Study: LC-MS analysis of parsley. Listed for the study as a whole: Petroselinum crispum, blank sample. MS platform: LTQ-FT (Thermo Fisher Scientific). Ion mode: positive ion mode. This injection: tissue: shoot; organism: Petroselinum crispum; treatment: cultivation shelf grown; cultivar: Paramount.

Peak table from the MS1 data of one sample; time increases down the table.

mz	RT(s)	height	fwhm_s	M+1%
349.0893	2507	4.6e4	27	-
502.6094	2507	4.1e4	25	-
711.1773	2509	7.2e4	18	34
781.3490	2509	6.6e4	14	33
599.1807	2509	6.5e4	14	25
474.2049	2509	5.4e4	6	-
345.1374	2509	4.7e4	25	-
789.7938	2509	4.4e4	12	-
472.2753	2509	4.4e4	18	21
445.1339	2509	4.4e4	12	25
1382.0966	2509	4.0e4	8	-
502.6031	2509	3.9e4	32	-
1105.6911	2509	3.7e4	14	-
670.2345	2511	1.1e5	22	38
614.2841	2511	9.3e4	8	-
552.8568	2511	7.9e4	8	-
691.0658	2511	7.3e4	8	-
502.5987	2511	5.4e4	8	-
675.1901	2511	4.3e4	24	32
325.1128	2511	3.9e4	22	-
653.2077	2513	1.4e5	22	35
401.1807	2513	1.3e5	18	23
745.2916	2513	6.7e4	18	41
489.1603	2513	5.3e4	20	18
419.1911	2513	5.2e4	20	23
677.1661	2513	4.7e4	27	30
518.4637	2513	3.8e4	422	-
436.2177	2515	1.3e5	20	20
762.3184	2515	9.4e4	20	48
608.2187	2515	8.4e4	16	28
707.1271	2515	5.4e4	25	-
519.1861	2515	5.2e4	16	26
445.1342	2515	4.7e4	12	-
552.8857	2517	5.3e4	16	-
614.3028	2519	6.5e4	31	-
552.8730	2519	6.2e4	12	-
691.0897	2519	5.5e4	29	-
614.2831	2522	5.3e4	8	-
473.2131	2522	4.6e4	13	22
691.0658	2522	4.3e4	6	-
